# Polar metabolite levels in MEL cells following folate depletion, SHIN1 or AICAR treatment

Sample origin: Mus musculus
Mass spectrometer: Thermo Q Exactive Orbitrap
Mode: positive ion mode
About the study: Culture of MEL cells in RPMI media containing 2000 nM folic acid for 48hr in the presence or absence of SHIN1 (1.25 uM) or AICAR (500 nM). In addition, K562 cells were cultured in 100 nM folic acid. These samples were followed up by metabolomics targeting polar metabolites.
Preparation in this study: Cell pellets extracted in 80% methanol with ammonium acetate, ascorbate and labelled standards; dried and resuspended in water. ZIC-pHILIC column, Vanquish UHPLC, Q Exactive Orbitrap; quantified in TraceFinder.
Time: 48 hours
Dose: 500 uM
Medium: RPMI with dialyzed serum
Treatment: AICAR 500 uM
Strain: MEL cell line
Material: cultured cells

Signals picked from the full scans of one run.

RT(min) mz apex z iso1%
3.02 702.543 2.8e5 - -
3.02 154.061 2.8e5 - -
3.02 128.071 2.7e5 - -
3.02 287.125 2.7e5 - -
3.02 252.145 2.6e5 - -
3.02 265.141 2.5e5 - -
3.02 286.142 2.5e5 - -
3.02 258.146 2.5e5 - -
3.02 290.136 2.5e5 - -
3.05 204.051 1.6e6 - -
3.05 289.056 9.4e5 1 4
3.05 263.076 6.6e5 - -
3.05 229.032 6.6e5 - -
3.05 310.113 3.9e5 - -
3.05 135.067 3.5e5 - -
3.05 460.088 3.4e5 1 8
3.05 108.068 3.4e5 - -
3.05 128.107 2.8e5 - -
3.05 340.124 2.6e5 - -
3.07 168.096 3.1e5 - -
3.10 455.132 2.1e6 1 17
3.10 180.077 1.9e6 - -
3.10 443.061 1.6e6 1 13
3.10 466.137 1.1e6 - -
3.10 239.176 1.0e6 - -
3.10 248.113 8.6e5 - -
3.10 115.050 8.2e5 - -
3.10 527.154 6.6e5 1 34
3.10 509.130 5.9e5 - -
3.10 406.028 5.7e5 - -
3.10 327.054 5.7e5 - -
3.10 542.080 5.4e5 1 11
3.10 454.136 5.3e5 - -
3.10 442.064 4.9e5 - -
3.10 168.066 4.4e5 - -
3.10 186.076 4.0e5 - -
3.10 539.141 3.7e5 - -
3.10 306.082 3.3e5 - -
3.10 235.081 3.2e5 - -
3.10 311.109 3.2e5 - -
3.10 147.077 3.1e5 - -
3.10 211.072 3.0e5 - -
3.10 118.050 3.0e5 - -
3.10 424.090 2.9e5 - -
3.10 524.143 2.9e5 - -
3.10 452.121 2.8e5 - -
3.10 459.035 2.8e5 - -
3.10 256.130 2.5e5 - -
3.10 289.141 2.5e5 - -
3.10 314.181 2.4e5 - -
3.10 540.138 1.3e6 1 16
3.12 328.050 2.0e6 1 9
3.12 264.108 2.0e6 1 13
3.12 134.045 1.2e6 - -
3.12 91.058 1.1e6 - -
3.12 130.050 7.9e5 - -
3.12 271.093 6.3e5 - -
3.12 612.158 6.3e5 - -
3.12 299.088 6.0e5 - -
3.12 368.119 5.4e5 - -
3.12 74.097 4.9e5 - -
3.12 264.072 4.7e5 - -
3.12 346.077 4.4e5 - -
3.12 367.135 3.4e5 - -
3.12 233.066 3.4e5 - -
3.12 354.147 2.8e5 - -
3.14 107.061 2.0e6 - -
3.14 245.114 1.2e6 - -
3.14 100.039 6.6e5 - -
3.14 125.084 6.4e5 - -
3.14 124.082 4.9e5 - -
3.14 149.095 4.0e5 - -
3.14 227.103 3.3e5 - -
3.17 209.104 5.9e5 - -
3.17 84.044 5.1e5 - -
3.17 134.071 4.2e5 - -
3.17 183.077 3.9e5 - -
3.17 230.103 3.8e5 - -
3.17 261.146 3.8e5 - -
3.17 141.085 3.4e5 - -
3.17 172.108 3.4e5 - -
3.17 298.141 3.3e5 - -
3.17 224.115 3.2e5 - -
3.17 262.130 3.1e5 - -
3.17 75.055 2.9e5 - -
3.17 263.125 2.9e5 - -
3.17 128.071 2.8e5 - -
3.17 177.077 2.7e5 - -
3.17 409.098 2.4e5 - -
3.19 170.093 1.7e6 - -
3.19 97.040 8.9e5 - -
3.19 156.066 8.6e5 - -
3.19 172.061 8.2e5 - -
3.19 428.097 6.3e5 - -
3.19 146.081 5.9e5 - -
3.19 426.125 5.6e5 - -
3.19 386.129 5.1e5 - -
3.19 782.568 4.1e5 - -
3.19 142.620 4.0e5 - -
3.19 116.071 3.9e5 - -
